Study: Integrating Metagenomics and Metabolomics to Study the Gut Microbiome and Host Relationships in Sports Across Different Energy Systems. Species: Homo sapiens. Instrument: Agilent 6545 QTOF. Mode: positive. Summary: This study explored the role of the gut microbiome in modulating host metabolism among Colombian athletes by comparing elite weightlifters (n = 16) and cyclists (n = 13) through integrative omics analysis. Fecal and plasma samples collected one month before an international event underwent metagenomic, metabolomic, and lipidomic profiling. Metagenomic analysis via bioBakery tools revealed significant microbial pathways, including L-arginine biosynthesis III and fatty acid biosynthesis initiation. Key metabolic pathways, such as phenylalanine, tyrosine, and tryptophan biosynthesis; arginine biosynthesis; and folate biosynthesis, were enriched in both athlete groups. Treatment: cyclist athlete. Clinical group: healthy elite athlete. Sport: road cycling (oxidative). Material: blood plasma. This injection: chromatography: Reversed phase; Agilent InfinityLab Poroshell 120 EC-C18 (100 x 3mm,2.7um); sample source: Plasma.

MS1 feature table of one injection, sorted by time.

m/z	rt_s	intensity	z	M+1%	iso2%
117.935	565	1.6e3	-	-	-
1024.476	565	1.6e3	-	-	-
1090.864	565	1.3e3	-	-	-
1087.379	566	8.6e3	1	32	-
1023.356	566	6.4e3	1	24	-
1023.417	566	6.1e3	-	-	-
1086.939	566	6.1e3	2	126	-
1087.571	566	5.0e3	1	33	-
1023.183	566	4.6e3	-	-	-
1023.124	566	4.2e3	-	-	-
1023.594	566	3.9e3	-	-	-
416.215	566	3.4e3	-	-	-
1023.065	566	2.6e3	-	-	-
1087.688	566	2.6e3	2	81	-
1090.564	566	2.4e3	-	-	-
1023.653	566	2.3e3	1	59	-
966.451	566	2.2e3	-	-	-
1086.817	566	2.1e3	1	77	64
1016.122	566	2.0e3	-	-	-
1080.871	566	1.6e3	-	-	-
1092.999	566	1.4e3	-	-	-
135.117	566	1.3e3	-	-	-
1087.063	567	8.5e3	1	15	11
1079.313	567	7.8e3	1	23	-
1087.003	567	7.3e3	2	77	-
1079.063	567	6.3e3	-	-	-
1023.241	567	5.9e3	-	-	-
1087.562	567	4.2e3	1	39	22
966.504	567	4.0e3	-	-	-
1015.588	567	3.8e3	-	-	-
1015.650	567	3.1e3	-	-	-
1086.879	567	3.1e3	-	-	-
1023.709	567	2.4e3	-	-	-
966.562	567	2.4e3	-	-	-
1026.585	567	2.1e3	-	-	-
1026.528	567	2.1e3	-	-	-
702.342	567	1.7e3	-	-	-
1080.500	567	1.7e3	-	-	-
1090.933	567	1.7e3	-	-	-
1082.685	567	1.7e3	-	-	-
